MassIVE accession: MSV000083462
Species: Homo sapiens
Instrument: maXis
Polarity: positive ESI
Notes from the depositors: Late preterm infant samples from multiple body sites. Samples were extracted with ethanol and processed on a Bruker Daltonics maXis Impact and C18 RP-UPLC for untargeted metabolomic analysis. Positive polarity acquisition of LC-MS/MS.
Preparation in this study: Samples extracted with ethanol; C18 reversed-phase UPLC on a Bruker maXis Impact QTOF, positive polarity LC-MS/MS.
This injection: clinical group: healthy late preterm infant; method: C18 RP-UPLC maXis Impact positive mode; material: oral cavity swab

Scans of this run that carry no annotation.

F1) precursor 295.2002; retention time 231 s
93.074 25
97.068 23
105.073 23
107.089 24
119.090 28
125.064 31
133.106 25
135.085 23
145.106 26
149.102 23
153.097 40
179.008 49
197.019 71
215.030 100

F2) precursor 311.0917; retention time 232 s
92.053 23
108.048 38
127.055 4
141.058 4
154.066 11
155.074 8
156.017 41
156.082 100
157.085 7
173.064 8
218.030 8
230.087 4
245.111 12
311.091 18

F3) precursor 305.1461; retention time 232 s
81.074 6
95.089 5
105.038 12
105.074 5
121.105 5
123.084 6
135.085 6
151.116 4
163.118 7
179.008 9
197.019 17
215.031 27
303.133 4
305.146 100

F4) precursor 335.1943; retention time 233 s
105.039 6
106.041 3
109.105 3
135.086 3
149.064 14
150.068 10
179.008 3
181.055 4
197.019 6
215.030 10
235.102 3
285.070 3
333.178 7
335.194 100

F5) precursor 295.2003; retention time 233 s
95.089 17
105.037 22
107.089 20
109.067 17
119.089 20
125.064 22
133.105 15
147.122 17
149.138 22
153.097 25
179.008 33
197.019 52
211.082 57
215.030 100

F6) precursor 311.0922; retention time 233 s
92.053 25
108.049 37
127.055 4
141.058 4
154.066 12
155.074 8
156.017 39
156.082 100
157.085 7
173.065 8
218.031 8
230.088 4
245.112 10
311.092 17

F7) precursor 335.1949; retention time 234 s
95.088 2
105.038 6
106.042 2
149.066 11
150.068 7
159.122 2
167.077 2
179.008 3
181.056 9
197.020 4
215.029 6
285.075 2
333.180 6
335.195 100

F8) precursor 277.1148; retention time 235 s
95.054 6
105.038 14
105.075 7
107.091 9
109.070 10
119.091 12
125.064 6
133.069 12
135.085 16
149.102 20
162.100 8
211.082 7
215.032 8
277.115 100

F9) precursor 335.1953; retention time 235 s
105.038 8
107.089 2
109.071 2
123.085 2
147.122 2
149.066 14
150.068 7
161.103 2
181.056 5
197.020 4
215.034 4
333.147 3
333.181 6
335.196 100

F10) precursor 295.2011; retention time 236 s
93.074 52
95.089 39
107.054 47
109.105 49
119.089 48
123.086 39
135.085 44
137.101 51
147.122 43
149.101 45
153.097 37
179.008 46
197.019 67
215.031 100

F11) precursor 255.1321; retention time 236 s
95.053 8
95.090 15
105.038 62
105.074 12
107.088 9
109.069 13
109.106 8
121.033 20
123.085 25
141.097 22
149.065 100
151.080 30
155.111 7
169.092 34

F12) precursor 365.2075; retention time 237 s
105.039 4
121.107 4
135.085 5
145.107 5
149.102 5
161.103 4
175.119 4
251.093 4
321.179 4
347.194 10
349.212 19
363.193 20
363.226 7
365.207 100

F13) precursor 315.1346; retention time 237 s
95.054 2
105.038 34
106.041 2
107.053 22
133.070 5
147.086 3
149.065 100
150.069 8
163.118 2

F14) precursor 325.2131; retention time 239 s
99.048 27
107.090 24
121.106 21
125.101 22
133.107 22
135.086 27
163.117 23
167.077 25
259.095 55
277.106 55
306.218 25
323.162 27
323.195 100
325.210 77

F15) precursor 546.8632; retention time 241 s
89.064 12
133.090 16
177.119 9
233.087 18
249.119 6
249.155 6
267.167 6
279.167 7
321.181 12
335.194 11
337.118 100
337.180 6
338.122 20
545.315 6

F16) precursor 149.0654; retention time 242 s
77.042 25
78.046 2
79.059 2
91.057 2
95.053 33
103.059 3
105.039 100
106.042 9
149.065 17

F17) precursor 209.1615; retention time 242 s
77.043 6
81.075 3
83.054 3
91.057 4
93.073 3
95.052 11
99.047 4
105.038 100
105.074 3
106.042 5
109.069 4
133.106 4
149.065 48
149.102 4

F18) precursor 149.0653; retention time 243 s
77.042 19
78.046 2
91.058 2
95.053 35
105.039 100
105.076 4
106.042 11
149.067 17

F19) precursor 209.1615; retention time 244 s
77.042 5
79.058 2
91.058 3
93.073 2
95.053 11
105.038 100
105.074 3
106.043 3
107.090 2
109.070 3
109.105 2
133.107 2
149.065 47
150.071 2

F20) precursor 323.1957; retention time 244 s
109.069 6
123.047 7
123.085 6
125.065 5
125.101 6
133.106 6
135.085 7
137.102 6
147.086 5
149.102 8
305.184 6
321.143 35
321.178 16
323.195 100

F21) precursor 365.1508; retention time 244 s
105.038 19
109.068 28
109.106 18
121.106 18
123.087 24
135.085 23
149.062 19
149.102 30
165.095 36
249.156 22
349.211 38
363.192 100
363.228 35
365.153 75

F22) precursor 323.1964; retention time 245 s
95.055 4
109.069 6
119.090 4
125.102 6
131.089 4
147.122 4
149.103 4
161.101 5
165.097 4
167.075 5
305.183 5
321.144 13
321.181 7
323.196 100

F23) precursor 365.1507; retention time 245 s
95.053 18
99.048 20
111.085 15
135.086 20
139.081 15
145.106 20
149.102 22
165.094 20
183.109 16
225.120 19
349.209 30
363.193 100
363.227 30
365.155 68

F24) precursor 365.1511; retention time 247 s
107.090 17
119.091 14
125.100 20
133.106 16
135.086 18
149.102 18
165.099 17
249.120 84
291.133 26
307.165 22
347.198 18
349.210 30
363.194 100
365.151 57

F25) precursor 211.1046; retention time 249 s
77.042 7
79.059 5
91.058 4
93.074 5
95.053 14
95.090 4
105.038 100
105.073 4
106.041 5
107.090 3
145.106 3
149.065 46
150.067 3

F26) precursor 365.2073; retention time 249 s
99.048 9
109.068 9
123.085 11
125.065 7
133.107 7
149.101 7
167.077 7
215.031 7
249.119 20
347.194 9
349.210 12
363.192 43
363.230 9
365.207 100

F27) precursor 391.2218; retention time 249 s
107.089 4
125.101 4
149.101 4
153.098 5
161.102 4
227.136 7
245.149 4
251.135 9
333.181 6
373.212 17
374.218 5
389.207 8
389.268 11
391.224 100

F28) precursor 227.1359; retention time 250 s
79.057 48
91.058 35
93.073 100
95.052 36
95.089 85
105.040 49
105.074 39
107.053 38
107.090 48
117.074 53
135.122 71
145.106 57
149.064 41
163.116 68

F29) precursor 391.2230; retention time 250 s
125.064 5
125.100 6
137.066 5
149.099 4
189.119 4
227.138 4
245.143 4
251.134 9
333.179 7
373.212 15
374.215 5
389.209 9
389.264 40
391.223 100

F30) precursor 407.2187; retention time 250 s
111.085 6
123.085 8
147.086 7
151.116 7
167.078 7
233.124 9
251.134 96
252.138 17
265.151 10
293.145 20
389.208 20
405.207 33
405.235 26
407.218 100

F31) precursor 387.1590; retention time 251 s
123.085 52
125.100 53
153.098 78
167.077 100
195.074 40
247.084 58
249.099 41
276.089 50
277.096 76
305.089 94
306.098 45
319.107 48
322.098 39
337.118 58

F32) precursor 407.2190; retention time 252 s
95.090 7
105.073 7
125.100 12
165.096 6
227.136 21
233.124 8
245.143 9
251.134 53
252.140 7
293.146 7
389.207 14
405.203 33
405.239 22
407.219 100

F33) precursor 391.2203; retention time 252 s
97.104 7
111.048 5
125.101 11
171.108 6
185.089 7
189.119 13
203.101 5
227.137 22
235.101 4
245.145 9
373.210 4
389.211 9
389.265 100
391.224 40

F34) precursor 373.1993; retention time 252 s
99.047 57
105.038 55
107.090 70
109.069 57
121.069 57
123.085 85
125.064 60
125.102 100
135.085 79
149.064 84
149.101 59
153.096 78
155.111 61
247.093 58

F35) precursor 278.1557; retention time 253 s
95.089 19
109.106 13
137.101 13
155.112 36
185.090 11
201.091 15
203.102 32
211.073 12
219.096 15
221.115 56
229.082 37
247.094 100
248.097 8
265.105 35

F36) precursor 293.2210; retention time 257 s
95.089 31
97.069 24
107.090 35
109.069 22
123.085 30
125.064 100
127.116 27
133.105 20
135.121 21
145.105 22
149.101 33
163.119 40
209.124 43
274.225 19

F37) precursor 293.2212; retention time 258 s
93.074 25
97.068 24
105.074 26
109.069 27
123.085 29
125.064 100
127.115 35
135.123 30
147.121 30
149.100 50
163.116 25
191.112 26
209.123 46
215.031 25

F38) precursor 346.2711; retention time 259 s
105.038 36
107.089 53
111.084 35
123.085 100
125.100 52
127.116 72
149.101 75
155.112 64
175.154 45
189.133 53
193.165 67
211.177 69
275.211 51
293.223 64

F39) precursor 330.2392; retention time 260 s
105.037 20
121.105 9
125.064 36
127.116 13
135.121 8
149.065 84
155.113 7
163.118 15
181.128 11
191.114 19
209.124 100
210.127 11
277.191 8
295.201 12

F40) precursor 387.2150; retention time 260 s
97.068 53
107.091 58
109.106 57
111.084 65
121.104 64
125.062 44
125.100 100
139.080 44
145.106 49
149.100 52
153.096 44
167.113 51
209.123 46
387.214 76

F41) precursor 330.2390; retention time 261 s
95.090 10
105.037 25
121.106 10
125.064 48
127.117 21
149.065 97
149.101 7
155.112 9
163.118 20
181.129 18
191.114 20
209.124 100
210.129 11
295.200 12

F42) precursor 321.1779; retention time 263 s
95.054 10
105.071 11
107.089 11
109.070 13
111.083 11
119.088 10
121.071 11
125.100 9
145.107 14
149.102 12
153.096 12
319.156 12
319.200 10
321.178 100

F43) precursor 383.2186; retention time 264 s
99.047 16
107.089 13
119.089 15
135.084 19
137.098 13
149.102 21
153.096 12
241.128 23
259.143 100
277.152 17
321.178 13
381.200 34
381.237 32
383.213 22

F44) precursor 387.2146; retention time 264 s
83.088 31
97.105 63
107.090 50
125.063 67
125.100 100
133.106 29
135.086 37
143.075 32
149.100 58
153.098 33
189.120 37
209.125 37
227.134 45
387.220 31

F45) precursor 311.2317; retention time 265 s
95.052 11
105.038 42
107.090 16
119.089 13
121.069 10
123.084 33
125.064 21
125.100 23
133.105 10
135.085 12
147.123 14
149.065 100
149.102 20
163.116 10

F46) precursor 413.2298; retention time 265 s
107.089 9
125.100 13
127.079 8
131.089 11
135.087 8
149.101 16
153.097 12
189.118 8
227.135 13
351.150 15
411.175 10
411.211 15
411.245 11
413.228 100

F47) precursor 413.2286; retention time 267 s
93.073 9
99.047 11
123.084 12
125.100 12
127.116 9
135.085 11
149.100 11
151.079 9
153.098 10
161.101 10
163.116 9
209.123 8
411.210 16
413.228 100

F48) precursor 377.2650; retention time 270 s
79.058 10
83.089 16
95.088 12
97.105 38
107.090 31
123.084 11
125.100 56
137.101 12
143.112 14
149.066 18
161.102 13
217.150 100
359.254 26
375.199 12

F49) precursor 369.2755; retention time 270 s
95.087 9
107.090 8
125.101 8
133.106 6
135.085 7
137.100 7
145.105 6
151.116 9
163.115 8
209.124 6
251.133 7
277.223 6
349.211 9
367.221 100

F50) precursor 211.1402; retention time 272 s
77.042 2
81.074 4
85.069 4
91.056 2
93.075 2
95.053 13
105.037 100
105.073 6
106.040 6
125.100 2
133.106 5
149.065 54
150.069 5
151.118 2

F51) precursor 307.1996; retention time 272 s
105.038 14
107.089 9
119.090 10
123.083 8
137.100 10
145.107 8
147.121 9
149.102 8
151.116 11
163.118 8
165.097 8
197.021 8
215.027 10
307.199 100

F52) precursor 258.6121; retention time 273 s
77.042 3
95.052 3
105.037 100
106.040 9
160.997 9
163.081 35
164.084 5
179.008 20
197.019 38
198.021 3
211.035 4
215.030 55
216.034 5
233.041 3

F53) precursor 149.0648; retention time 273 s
77.043 23
91.058 3
93.071 3
95.053 38
96.055 3
105.039 100
106.045 10
149.064 26

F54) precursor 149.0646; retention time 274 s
77.042 22
91.058 5
95.052 38
105.039 100
106.043 10
149.064 21

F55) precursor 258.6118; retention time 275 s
95.053 6
105.037 100
106.040 9
160.998 8
163.081 38
164.084 6
179.007 21
197.019 32
198.023 3
211.035 3
215.030 50
216.032 4
229.047 3
233.040 2

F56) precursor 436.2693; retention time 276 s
83.089 39
125.101 53
157.092 75
171.107 32
175.102 38
189.119 49
213.120 86
227.136 100
231.130 95
245.146 97
319.163 47
401.233 42
433.234 33
433.272 54

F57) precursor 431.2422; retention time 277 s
95.089 16
97.103 16
105.039 16
123.085 43
125.100 36
151.080 15
163.081 15
171.108 20
189.118 24
215.029 18
227.136 100
243.131 17
245.147 28
413.231 21

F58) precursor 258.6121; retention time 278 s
77.042 4
95.053 5
105.037 100
106.041 12
160.997 14
163.081 36
164.085 4
179.007 39
191.065 4
197.019 66
198.022 5
215.030 94
216.035 9
233.042 6

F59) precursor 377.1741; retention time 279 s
105.037 32
145.075 9
160.996 9
179.007 22
191.066 15
197.018 45
197.089 22
206.095 11
209.075 10
215.029 70
258.110 100
277.085 10
295.095 51
313.107 29

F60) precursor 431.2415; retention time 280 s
95.089 12
97.104 14
105.037 28
107.088 14
123.084 46
125.100 33
151.081 13
153.095 13
163.081 25
171.109 12
189.118 25
227.136 100
245.145 22
413.229 15

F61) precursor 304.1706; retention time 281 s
105.037 22
160.997 15
165.132 21
179.007 35
189.048 13
191.065 15
197.018 58
215.029 100
231.099 26
247.093 26
251.103 17
269.115 64
271.130 15
287.126 71

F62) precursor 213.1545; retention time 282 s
79.056 10
81.073 24
91.058 13
93.073 15
95.052 13
95.089 7
97.069 9
105.037 100
105.074 9
106.042 8
107.088 12
131.089 7
133.106 8
149.064 40

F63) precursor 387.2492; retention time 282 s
79.057 15
81.074 15
83.089 25
95.088 15
97.104 47
107.089 26
125.099 100
153.096 30
171.107 34
189.118 42
245.076 27
263.088 33
301.104 18
387.250 33

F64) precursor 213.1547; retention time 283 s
77.042 12
79.057 7
81.074 15
91.056 7
93.074 9
95.052 16
95.088 5
96.057 5
105.037 100
106.040 13
107.089 10
133.104 7
149.064 56
150.067 8

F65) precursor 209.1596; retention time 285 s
77.041 8
91.058 3
95.052 15
95.086 2
99.048 2
105.037 100
105.071 4
106.041 3
107.089 4
123.085 5
133.105 3
149.064 46
150.067 3
151.117 4

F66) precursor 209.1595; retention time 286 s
77.042 7
79.059 2
91.056 3
93.072 4
95.053 10
105.037 100
105.073 4
106.043 5
107.089 3
123.085 3
131.089 3
133.105 3
149.064 48
149.099 2

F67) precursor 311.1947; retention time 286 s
93.073 7
95.052 7
99.046 8
105.036 37
107.088 8
109.105 8
119.090 11
123.083 8
137.101 9
143.075 11
149.064 100
149.099 8
189.131 8
309.213 24

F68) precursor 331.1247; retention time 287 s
95.089 5
97.067 5
105.037 28
105.072 4
107.089 4
121.104 4
123.084 6
125.098 3
133.106 4
141.095 4
149.064 100
150.069 9
163.118 4
331.125 16

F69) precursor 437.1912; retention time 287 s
125.098 3
133.106 5
157.103 2
175.116 11
235.139 21
236.146 3
246.151 2
317.148 6
377.169 16
434.236 3
435.176 100
435.248 26
435.283 23
437.187 11

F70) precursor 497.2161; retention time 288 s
117.073 4
133.105 2
175.117 3
257.121 2
259.102 100
260.105 14
261.117 53
262.121 7
317.145 2
377.168 6
437.192 9
495.236 2
495.276 2
497.214 9

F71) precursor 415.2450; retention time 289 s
83.089 21
97.104 59
98.108 6
107.089 24
125.099 100
126.103 8
135.085 12
143.111 8
149.064 7
153.095 11
171.107 32
189.118 52
227.134 35
415.247 27

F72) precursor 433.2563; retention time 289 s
83.089 7
97.104 26
107.089 10
125.100 67
126.103 7
153.096 10
171.106 37
189.118 60
227.134 90
228.138 12
245.145 100
246.149 12
397.233 8
415.245 13

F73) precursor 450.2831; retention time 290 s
97.104 19
107.088 7
125.099 53
126.104 6
153.094 7
171.106 31
189.118 46
227.134 83
228.137 16
245.145 100
246.148 16
397.235 15
415.245 23
447.249 8

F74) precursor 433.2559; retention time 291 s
97.104 28
107.089 11
125.100 65
135.084 7
143.111 8
153.095 9
171.106 29
189.117 55
227.134 88
228.138 10
245.145 100
246.148 14
397.233 9
415.244 10

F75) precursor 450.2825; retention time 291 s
97.105 17
107.089 10
125.100 68
149.101 12
171.107 37
189.117 55
227.133 98
228.137 10
245.145 100
246.148 14
397.237 16
415.243 25
447.254 20
448.287 11

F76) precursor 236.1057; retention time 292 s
95.052 8
105.037 100
131.006 8
149.017 10
153.027 16
163.079 23
171.038 34
183.038 8
189.049 48
193.044 8
201.050 10
207.059 14
209.054 21
227.065 63

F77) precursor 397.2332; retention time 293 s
83.090 12
91.057 8
97.105 33
107.089 18
109.105 10
125.099 64
135.085 16
153.096 19
171.108 30
189.117 40
227.134 100
228.137 12
245.142 9
397.234 25

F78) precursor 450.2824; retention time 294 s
97.104 16
107.088 5
125.100 42
153.095 7
171.106 28
189.117 38
227.134 100
228.137 14
245.145 57
246.148 8
397.234 17
415.245 28
416.247 6
447.251 5

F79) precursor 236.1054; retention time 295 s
77.041 5
95.053 9
105.037 100
153.027 8
155.042 5
163.080 20
171.036 9
183.037 6
189.049 25
193.042 5
201.048 10
207.060 6
209.055 10
227.064 27

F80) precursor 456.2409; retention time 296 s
93.073 33
107.087 39
109.067 35
109.104 39
125.099 42
135.084 44
149.099 32
153.096 50
155.109 32
165.097 39
227.131 40
285.108 35
453.265 80
456.242 100

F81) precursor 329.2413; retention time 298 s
105.036 18
107.088 11
109.104 19
121.104 11
131.089 8
139.116 24
149.064 100
151.116 16
155.111 11
157.127 19
173.122 9
193.127 9
211.139 9
293.219 17

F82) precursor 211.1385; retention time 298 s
77.041 7
81.074 5
83.051 4
91.058 3
93.073 3
95.052 11
105.037 100
105.072 3
106.040 6
121.104 2
131.089 3
133.106 2
149.063 39
150.065 4

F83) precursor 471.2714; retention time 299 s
97.105 26
111.046 28
125.099 49
153.132 36
163.117 56
181.127 73
189.117 26
191.112 25
209.123 25
227.135 97
233.084 38
245.145 24
261.116 100
471.272 50

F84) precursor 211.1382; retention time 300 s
77.042 4
79.057 7
81.037 6
81.073 6
83.052 5
91.057 5
95.051 18
105.037 100
105.073 7
106.039 4
107.088 6
119.091 4
149.063 38
151.115 6

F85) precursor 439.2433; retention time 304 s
121.104 10
125.099 9
133.104 9
135.084 9
135.121 7
143.090 9
149.063 14
149.101 8
189.131 8
249.152 10
436.289 35
437.231 17
437.287 27
439.242 100

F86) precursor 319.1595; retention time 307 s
97.066 5
105.037 5
106.041 7
123.086 6
131.092 6
149.061 12
149.098 5
150.066 16
151.069 9
167.111 5
197.019 11
197.117 18
215.028 5
319.159 100

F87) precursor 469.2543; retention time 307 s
123.084 12
125.100 14
129.056 10
145.105 7
149.064 12
227.135 12
233.084 31
261.116 48
262.121 7
277.074 17
347.118 8
381.103 14
467.274 19
469.253 100

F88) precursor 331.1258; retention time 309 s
105.036 25
113.063 5
121.031 89
122.035 6
149.063 100
150.067 10
165.059 88
166.063 7

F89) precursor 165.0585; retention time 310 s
77.042 21
78.042 5
81.073 4
84.962 14
95.052 33
105.038 86
106.040 13
111.049 7
119.006 4
121.032 100
122.036 9
165.060 9

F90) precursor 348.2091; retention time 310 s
105.037 5
109.069 2
109.105 2
113.062 100
114.065 5
121.031 18
125.097 2
149.063 18
165.058 33
166.060 2
175.117 2

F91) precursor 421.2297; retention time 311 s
121.105 6
123.083 6
125.098 6
141.095 9
149.098 7
151.079 6
180.994 13
211.101 9
228.140 6
233.120 22
240.236 8
418.273 5
419.250 100
421.233 41
